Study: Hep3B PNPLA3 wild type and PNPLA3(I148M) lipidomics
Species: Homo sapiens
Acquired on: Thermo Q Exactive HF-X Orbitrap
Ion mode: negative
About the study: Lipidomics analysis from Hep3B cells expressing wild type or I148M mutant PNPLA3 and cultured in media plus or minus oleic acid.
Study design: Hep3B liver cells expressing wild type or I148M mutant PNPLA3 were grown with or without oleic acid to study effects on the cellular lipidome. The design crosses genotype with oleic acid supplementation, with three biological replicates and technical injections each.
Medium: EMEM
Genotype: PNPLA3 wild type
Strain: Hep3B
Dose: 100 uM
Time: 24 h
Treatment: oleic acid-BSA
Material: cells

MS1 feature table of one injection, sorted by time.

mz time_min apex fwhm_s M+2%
756.5916 16.64 3.5e5 7 14
1165.7667 16.64 7.6e4 7 -
267.0099 16.64 4.4e4 46 -
624.5937 16.67 1.6e5 5 -
796.6292 16.67 1.1e5 5 -
848.6166 16.67 9.2e4 7 -
1191.7815 16.67 7.9e4 11 -
666.6030 16.69 1.5e5 6 -
728.6415 16.69 1.4e5 5 -
831.5957 16.69 9.7e4 38 -
229.9056 16.69 6.8e4 20 -
242.9944 16.69 6.4e4 19 -
312.1720 16.69 5.8e4 16 -
313.2385 16.69 5.1e4 23 -
1340.2404 16.70 1.9e5 4 -
1330.2112 16.70 1.3e5 5 76
241.9960 16.70 1.3e5 81 -
687.3413 16.70 1.2e5 5 -
692.2730 16.70 1.1e5 5 -
697.9592 16.70 1.1e5 5 -
692.9445 16.70 1.1e5 5 -
1086.7293 16.70 1.0e5 10 -
214.4780 16.70 9.7e4 8 -
496.4819 16.70 9.6e4 91 -
446.9057 16.70 9.0e4 51 -
786.6024 16.70 8.1e4 13 -
202.9391 16.70 7.5e4 187 -
218.8775 16.70 7.1e4 19 -
514.8932 16.70 7.1e4 47 -
754.5334 16.70 6.7e4 5 -
760.2141 16.70 6.7e4 5 -
485.4194 16.70 6.6e4 5 -
859.6307 16.70 6.4e4 9 -
333.0954 16.70 4.3e4 8 -
297.0591 16.70 4.0e4 39 -
229.1443 16.70 3.9e4 11 -
778.6570 16.72 1.6e5 5 -
214.4831 16.72 1.4e5 6 -
654.6054 16.72 9.8e4 5 -
786.6599 16.72 9.7e4 16 -
722.5910 16.72 9.2e4 5 -
972.7344 16.72 8.9e4 5 -
760.9894 16.72 6.9e4 7 -
718.6152 16.72 6.5e4 5 -
206.9419 16.72 6.3e4 11 -
1194.8112 16.72 5.8e4 4 -
372.9014 16.72 5.0e4 11 -
727.6001 16.73 5.6e4 10 -
914.6669 16.75 2.1e5 17 -
836.6169 16.76 2.5e5 6 18
785.6531 16.76 1.4e5 17 -
1029.8704 16.76 9.9e4 12 -
850.6331 16.76 4.7e4 5 -
1002.8452 16.76 4.2e4 5 -
872.6865 16.78 3.0e5 6 17
991.9024 16.78 1.1e5 7 -
1059.8904 16.78 1.1e5 5 -
1125.8483 16.78 8.0e4 6 -
826.6783 16.78 5.7e4 5 -
1117.6247 16.78 3.9e4 10 -
913.6632 16.79 3.5e5 17 -
981.6504 16.79 1.1e5 18 22
763.6040 16.79 1.1e5 17 -
778.6377 16.79 5.0e4 19 -
680.6200 16.79 3.8e4 4 -
758.6074 16.81 1.4e5 7 -
705.5762 16.81 6.3e4 22 -
723.5933 16.81 6.0e4 6 -
650.5169 16.81 4.9e4 21 -
1182.8092 16.82 9.0e4 7 -
275.0763 16.82 4.7e4 47 -
882.7039 16.84 3.5e5 6 19
950.6909 16.84 6.2e4 6 -
900.6522 16.84 4.2e4 8 -
640.5800 16.86 7.4e4 6 -
678.6038 16.86 5.8e4 5 -
629.4429 16.86 4.8e4 12 -
760.5143 16.86 3.9e4 16 -
752.6410 16.87 4.5e4 7 -
1097.8600 16.87 4.3e4 45 -
741.6519 16.89 8.9e4 9 -
678.5486 16.89 4.8e4 66 -
1058.7516 16.90 5.3e4 11 -
809.6394 16.92 8.0e4 8 -
708.6083 16.92 5.4e4 7 -
1084.7670 16.93 2.3e5 10 -
962.6081 16.95 6.1e4 5 -
894.6202 16.96 1.5e5 7 22
1057.7487 16.96 8.0e4 8 -
796.6317 16.96 4.0e4 15 -
1083.7636 16.98 2.8e5 11 -
748.6082 16.98 2.1e5 6 -
1194.8094 16.98 1.5e5 7 38
696.6113 16.98 4.3e4 8 -
706.6362 16.99 2.1e5 6 18
680.6202 16.99 1.8e5 6 -
762.6002 16.99 1.6e5 15 -
774.6229 16.99 1.5e5 6 -
843.5931 17.04 1.6e5 32 -
520.9100 17.04 1.3e5 49 -
